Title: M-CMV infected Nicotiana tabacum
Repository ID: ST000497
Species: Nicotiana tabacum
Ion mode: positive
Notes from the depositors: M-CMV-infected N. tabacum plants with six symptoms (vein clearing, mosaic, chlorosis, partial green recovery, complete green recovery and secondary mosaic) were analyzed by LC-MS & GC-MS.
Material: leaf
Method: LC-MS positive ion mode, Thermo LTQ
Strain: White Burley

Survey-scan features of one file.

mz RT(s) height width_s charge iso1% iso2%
659.8 32 1.5e4 3 - - -
542.1 32 1.5e4 3 - - -
598.3 32 1.4e4 3 - - -
404.8 32 1.4e4 1 - - -
318.1 32 1.4e4 2 - - -
334.3 32 1.4e4 3 - - -
715.2 32 1.3e4 6 - - -
275.1 32 1.3e4 2 - - -
629.9 32 1.2e4 3 - - -
744.8 32 1.2e4 3 - - -
611.3 32 1.1e4 3 - - -
274.0 32 1.1e4 4 - - -
898.1 32 1.0e4 2 - - -
386.3 32 1.0e4 2 - - -
160.0 32 4.7e4 5 - - -
230.9 32 3.4e4 4 - - -
645.0 32 2.9e4 3 - - -
438.7 32 2.8e4 5 - - -
277.0 32 2.7e4 3 - - -
161.0 32 2.6e4 5 - - -
686.7 32 2.6e4 3 - - -
238.7 32 2.3e4 4 - - -
530.6 32 2.2e4 3 - - -
360.9 32 2.2e4 4 - - -
240.9 32 2.2e4 5 - - -
639.6 32 2.2e4 3 - - -
771.2 32 2.2e4 3 - - -
692.2 32 2.1e4 4 - - -
669.6 32 2.1e4 5 - - -
533.4 32 2.1e4 5 - - -
484.8 32 2.0e4 2 - - -
574.0 32 1.7e4 2 - - -
491.2 32 1.6e4 5 - - -
523.2 32 1.5e4 3 - - -
697.7 32 1.4e4 2 - - -
505.8 32 1.4e4 3 - - -
576.2 32 1.4e4 3 - - -
268.8 32 1.4e4 5 - - -
757.0 32 1.4e4 4 - - -
619.0 32 1.3e4 2 - - -
456.3 32 1.1e4 3 - - -
155.0 32 5.0e4 5 - - -
277.9 32 3.9e4 3 - - -
546.0 32 3.7e4 3 - - -
205.9 32 3.5e4 5 - - -
475.1 32 3.5e4 4 - - -
461.0 32 3.4e4 3 - - -
532.3 32 3.1e4 5 - - -
681.2 32 2.8e4 3 - - -
493.1 32 2.8e4 2 - - -
389.7 32 2.7e4 2 - - -
667.8 32 2.6e4 4 - - -
476.0 32 2.4e4 4 - - -
716.4 32 2.4e4 3 - - -
488.5 32 2.1e4 2 - - -
486.9 32 2.1e4 3 - - -
948.8 32 1.9e4 5 - - -
582.9 32 1.9e4 6 1 46 -
786.8 32 1.8e4 7 - - -
434.8 32 1.7e4 6 - - -
764.4 32 1.6e4 3 - - -
605.7 32 1.5e4 6 - - -
291.9 32 1.3e4 5 - - -
321.2 32 1.2e4 3 - - -
536.1 32 1.2e4 3 - - -
347.9 33 5.9e4 5 - - -
362.7 33 5.4e4 5 - - -
262.2 33 5.2e4 5 - - -
403.3 33 4.3e4 2 - - -
702.9 33 3.9e4 3 1 70 -
540.3 33 3.6e4 2 - - -
581.1 33 3.4e4 5 - - -
364.9 33 3.2e4 5 - - -
552.0 33 3.0e4 4 - - -
659.1 33 3.0e4 5 - - -
560.2 33 3.0e4 5 - - -
781.2 33 2.9e4 3 - - -
482.0 33 2.9e4 5 - - -
503.6 33 2.8e4 4 - - -
402.2 33 2.8e4 2 - - -
728.3 33 2.8e4 2 - - -
587.5 33 2.7e4 3 - - -
418.8 33 2.7e4 5 - - -
595.2 33 2.6e4 4 - - -
175.9 33 2.6e4 5 - - -
818.1 33 2.6e4 3 - - -
538.3 33 2.5e4 4 - - -
588.2 33 2.5e4 4 - - -
411.2 33 2.4e4 4 - - -
970.1 33 2.3e4 4 - - -
638.0 33 2.3e4 3 - - -
355.0 33 2.3e4 5 - - -
736.9 33 2.3e4 3 - - -
290.4 33 2.2e4 2 - - -
552.8 33 2.2e4 3 - - -
727.5 33 2.1e4 3 - - -
408.2 33 2.1e4 3 - - -
848.9 33 2.1e4 3 - - -
518.1 33 2.1e4 5 - - -
483.1 33 2.1e4 5 - - -
751.1 33 2.0e4 4 - - -
428.3 33 1.9e4 5 - - -
527.2 33 1.8e4 2 - - -
980.4 33 1.5e4 3 - - -
779.0 33 1.4e4 4 - - -
653.8 33 1.3e4 3 - - -
926.1 33 1.3e4 4 - - -
983.4 33 1.3e4 6 - - -
895.0 33 1.1e4 3 - - -
245.0 33 1.1e4 5 - - -
364.3 33 5.6e4 5 - - -
264.8 33 5.5e4 4 1 30 -
443.1 33 5.4e4 4 - - -
417.8 33 5.0e4 4 - - -
558.8 33 4.9e4 3 - - -
404.1 33 4.2e4 2 - - -
400.7 33 3.9e4 5 - - -
431.6 33 3.8e4 4 - - -
188.0 33 3.6e4 6 - - -
444.1 33 3.3e4 5 - - -
204.0 33 3.2e4 7 - - -
660.2 33 3.2e4 3 - - -
618.0 33 3.2e4 5 - - -
362.2 33 3.1e4 4 - - -
689.0 33 3.1e4 3 - - -
652.5 33 2.9e4 3 1 61 -
655.6 33 2.8e4 4 - - -
557.0 33 2.7e4 7 - - -
579.7 33 2.6e4 4 - - -
589.2 33 2.6e4 5 - - -
427.1 33 2.5e4 4 - - -
603.2 33 2.5e4 5 - - -
423.0 33 2.4e4 5 - - -
457.9 33 2.3e4 4 - - -
754.0 33 2.3e4 2 - - -
142.1 33 2.2e4 7 - - -
722.6 33 2.2e4 5 - - -
667.1 33 2.1e4 4 - - -
808.1 33 2.1e4 4 - - -
650.8 33 2.1e4 6 - - -
388.8 33 2.0e4 6 - - -
769.2 33 2.0e4 4 - - -
646.2 33 1.9e4 5 - - -
531.0 33 1.9e4 4 - - -
735.8 33 1.8e4 3 - - -
741.3 33 1.8e4 7 - - -
424.1 33 1.7e4 6 - - -
568.7 33 1.6e4 3 - - -
909.8 33 1.6e4 4 - - -
573.1 34 5.4e4 2 1 53 -
459.1 34 5.3e4 4 - - -
494.5 34 4.3e4 3 - - -
818.9 34 4.2e4 3 - - -
415.4 34 3.8e4 2 - - -
693.9 34 3.6e4 2 - - -
531.7 34 3.2e4 3 - - -
384.5 34 3.2e4 4 - - -
499.0 34 3.1e4 3 - - -
539.2 34 3.1e4 3 - - -
446.9 34 3.0e4 4 - - -
674.3 34 2.9e4 3 - - -
483.8 34 2.8e4 4 - - -
417.3 34 2.8e4 4 - - -
332.9 34 2.7e4 3 - - -
945.9 34 2.6e4 2 1 61 -
280.5 34 2.4e4 2 - - -
643.8 34 2.4e4 4 - - -
306.6 34 2.3e4 5 - - -
624.8 34 2.2e4 3 - - -
584.5 34 2.2e4 4 - - -
770.1 34 2.2e4 6 - - -
331.0 34 2.2e4 5 - - -
576.9 34 2.1e4 5 - - -
381.8 34 2.1e4 3 - - -
889.6 34 2.1e4 2 - - -
497.8 34 2.0e4 2 - - -
267.9 34 2.0e4 4 - - -
846.4 34 2.0e4 3 - - -
474.0 34 1.9e4 4 - - -
571.3 34 1.9e4 3 - - -
919.5 34 1.8e4 4 - - -
302.9 34 1.8e4 3 - - -
706.3 34 1.8e4 4 - - -
380.1 34 1.7e4 4 - - -
256.1 34 1.7e4 6 - - -
773.5 34 1.7e4 4 - - -
633.9 34 1.6e4 7 - - -
412.1 34 1.5e4 4 - - -
937.5 34 1.2e4 2 - - -
140.9 34 6.1e4 5 - - -
252.6 34 6.1e4 5 - - -
416.2 34 5.9e4 5 - - -
304.7 34 4.9e4 3 - - -
545.0 34 4.7e4 4 - - -
263.8 34 4.6e4 5 - - -
763.9 34 3.9e4 3 - - -
546.9 34 3.6e4 4 - - -
260.8 34 3.4e4 4 - - -
425.4 34 3.2e4 4 - - -
185.7 34 3.2e4 3 - - -
501.1 34 3.1e4 3 - - -
162.2 34 3.1e4 5 - - -
433.9 34 3.0e4 5 - - -
687.7 34 3.0e4 5 - - -
777.1 34 2.9e4 2 - - -
526.6 34 2.9e4 2 - - -
466.5 34 2.8e4 4 - - -
402.8 34 2.7e4 3 - - -
174.0 34 2.6e4 5 - - -
605.0 34 2.6e4 3 - - -
453.8 34 2.6e4 3 - - -
631.6 34 2.5e4 5 - - -
767.2 34 2.5e4 2 - - -
495.3 34 2.4e4 2 - - -
651.7 34 2.3e4 2 - - -
691.2 34 2.2e4 2 - - -
255.0 34 2.2e4 6 - - -
603.9 34 2.1e4 6 - - -
414.5 34 2.1e4 4 - - -
613.3 34 2.1e4 5 - - -
602.3 34 2.0e4 4 - - -
703.5 34 2.0e4 5 - - -
520.2 34 2.0e4 4 - - -
711.8 34 1.9e4 5 - - -
835.5 34 1.9e4 5 - - -
796.9 34 1.8e4 5 - - -
623.8 34 1.8e4 3 - - -
600.1 34 1.8e4 4 - - -
979.0 34 1.8e4 6 - - -
792.9 34 1.7e4 4 - - -
448.0 34 1.7e4 3 - - -
771.8 34 1.7e4 4 - - -
302.0 34 1.5e4 5 - - -
780.8 34 1.5e4 3 - - -
742.2 34 1.4e4 5 - - -
365.8 34 1.4e4 3 - - -
717.6 34 1.3e4 4 - - -
445.1 34 5.5e4 5 1 48 -
559.3 34 3.6e4 4 - - -
251.7 34 3.4e4 3 - - -
276.6 34 3.4e4 2 - - -
609.9 34 3.3e4 2 - - -
432.6 34 3.2e4 4 - - -
424.9 34 3.1e4 5 - - -
805.8 34 2.9e4 5 - - -
699.8 34 2.6e4 3 - - -
486.1 34 2.5e4 4 - - -
561.3 34 2.5e4 3 - - -
555.1 34 2.5e4 4 - - -
601.1 34 2.4e4 5 - - -
957.5 34 2.4e4 4 - - -
378.5 34 2.3e4 5 - - -
696.0 34 2.2e4 4 1 58 -
825.4 34 2.2e4 3 - - -
620.4 34 2.1e4 2 - - -
811.6 34 2.1e4 3 - - -
738.8 34 1.9e4 1 - - -
462.0 34 1.9e4 4 - - -
492.4 34 1.8e4 3 - - -
626.0 34 1.6e4 3 - - -
715.9 34 1.4e4 5 - - -
243.0 34 1.3e4 6 - - -
395.3 34 1.3e4 6 - - -
478.5 34 1.3e4 4 - - -
435.9 34 1.3e4 4 - - -
439.2 35 3.5e4 3 - - -
430.6 35 3.3e4 5 - - -
254.4 35 2.9e4 5 - - -
560.8 35 2.8e4 6 - - -
481.0 35 2.6e4 2 - - -
793.8 35 2.6e4 3 - - -
828.7 35 2.2e4 4 - - -
961.0 35 2.1e4 3 - - -
750.3 35 2.0e4 5 - - -
401.8 35 2.0e4 3 - - -
579.0 35 2.0e4 3 - - -
473.2 35 2.0e4 3 - - -
896.9 35 1.7e4 6 - - -
366.4 35 1.7e4 5 - - -
795.5 35 1.6e4 2 - - -
469.2 35 1.5e4 4 - - -
729.8 35 1.4e4 3 - - -
799.9 35 1.3e4 7 - - -
673.7 35 1.0e4 5 - - -
188.9 35 3.8e4 6 - - -
575.0 35 3.5e4 5 - - -
192.1 35 3.2e4 2 - - -
647.0 35 1.8e4 3 - - -
570.9 35 1.8e4 3 - - -
954.6 35 1.7e4 6 - - -
282.9 35 1.7e4 2 - - -
369.1 35 1.6e4 2 - - -
581.9 35 1.6e4 7 - - -
765.0 35 1.6e4 4 - - -
872.7 35 1.6e4 4 - - -
485.0 35 1.4e4 2 - - -
901.8 35 1.3e4 3 - - -
814.2 35 1.2e4 2 - - -
214.8 35 1.0e4 3 - - -
641.7 35 1.0e4 5 - - -
300.7 36 5.2e4 2 - - -
204.9 36 5.1e4 6 - - -
284.9 36 3.8e4 2 - - -
450.8 36 3.5e4 3 - - -
264.3 36 3.3e4 2 - - -
298.9 36 3.2e4 2 - - -
232.2 36 2.8e4 2 - - -
564.9 36 2.4e4 2 - - -
199.0 36 1.9e4 2 - - -
488.1 36 1.7e4 3 - - -
382.8 36 1.7e4 7 - - -
265.2 36 1.6e4 2 - - -
807.6 36 1.5e4 4 - - -
535.8 36 1.4e4 5 - - -
856.7 36 1.1e4 5 - - -
187.0 36 5.8e4 4 - - -
317.2 36 4.3e4 4 1 36 -
520.8 36 3.5e4 2 - - -
350.9 36 3.5e4 2 1 33 -
239.0 36 3.4e4 4 - - -
201.1 36 3.2e4 3 - - -
519.0 36 3.1e4 3 - - -
550.8 36 3.1e4 3 - - -
367.1 36 2.4e4 3 - - -
536.9 36 1.7e4 1 - - -
648.7 36 1.7e4 4 - - -
770.8 36 1.7e4 3 - - -
866.7 36 1.3e4 4 - - -
975.9 36 1.2e4 4 - - -
719.8 36 1.1e4 3 - - -
720.9 36 1.1e4 2 - - -
900.7 36 1.0e4 3 - - -
420.9 37 5.6e4 2 - - -
323.0 37 5.4e4 2 - - -
406.9 37 3.8e4 2 - - -
618.8 37 3.0e4 2 - - -
656.8 37 2.3e4 2 - - -
686.7 37 1.8e4 3 - - -
649.8 37 1.6e4 2 - - -
325.3 37 1.5e4 2 - - -
970.6 37 1.5e4 3 - - -
640.8 37 1.4e4 2 - - -
659.7 37 1.4e4 2 - - -
801.6 37 1.3e4 2 - - -
986.6 37 1.3e4 3 - - -
910.8 37 1.2e4 4 - - -
938.4 37 1.1e4 3 - - -
572.7 37 6.1e4 2 - - -
504.7 37 4.0e4 2 - - -
740.5 37 4.0e4 2 - - -
588.8 37 3.4e4 4 - - -
742.6 37 3.3e4 2 - - -
756.6 37 3.0e4 2 - - -
810.8 37 1.6e4 3 - - -
660.7 37 1.5e4 3 - - -
826.6 37 1.5e4 2 - - -
908.6 37 1.3e4 2 - - -
897.8 37 1.2e4 4 - - -
851.9 37 1.2e4 2 - - -
728.8 37 1.0e4 4 - - -
625.9 37 3.3e4 3 - - -
668.6 37 2.8e4 3 - - -
989.6 37 2.1e4 2 - - -
948.6 37 2.1e4 4 - - -
930.7 37 2.0e4 6 - - -
612.1 37 1.9e4 8 - - -
703.9 37 1.9e4 4 - - -
596.9 37 1.9e4 4 - - -
821.5 37 1.8e4 2 - - -
914.6 37 1.6e4 1 - - -
830.8 37 1.6e4 4 - - -
924.5 37 1.4e4 2 - - -
996.6 37 1.3e4 4 - - -
940.7 37 1.3e4 4 - - -
358.9 38 5.8e4 2 - - -
694.5 38 5.6e4 2 - - -
442.9 38 5.4e4 3 - - -
880.6 38 5.3e4 1 1 35 -
962.4 38 4.9e4 3 1 56 -
964.4 38 4.1e4 2 1 68 -
528.8 38 3.9e4 2 - - -
714.6 38 3.9e4 2 - - -
714.0 38 3.7e4 2 - - -
670.7 38 3.5e4 2 - - -
778.5 38 3.3e4 2 1 54 -
764.5 38 3.2e4 2 - - -
762.8 38 3.1e4 2 - - -
696.6 38 3.0e4 3 - - -
838.5 38 3.0e4 4 1 63 -
864.5 38 2.9e4 1 1 35 -
586.3 38 2.7e4 2 - - -
946.3 38 2.4e4 2 - - -
848.2 38 2.4e4 2 - - -
680.6 38 2.3e4 3 - - -
545.7 38 2.3e4 1 - - -
882.5 38 2.1e4 2 - - -
755.7 38 2.1e4 4 - - -
831.8 38 2.0e4 4 - - -
916.0 38 1.9e4 3 - - -
870.3 38 1.6e4 3 - - -
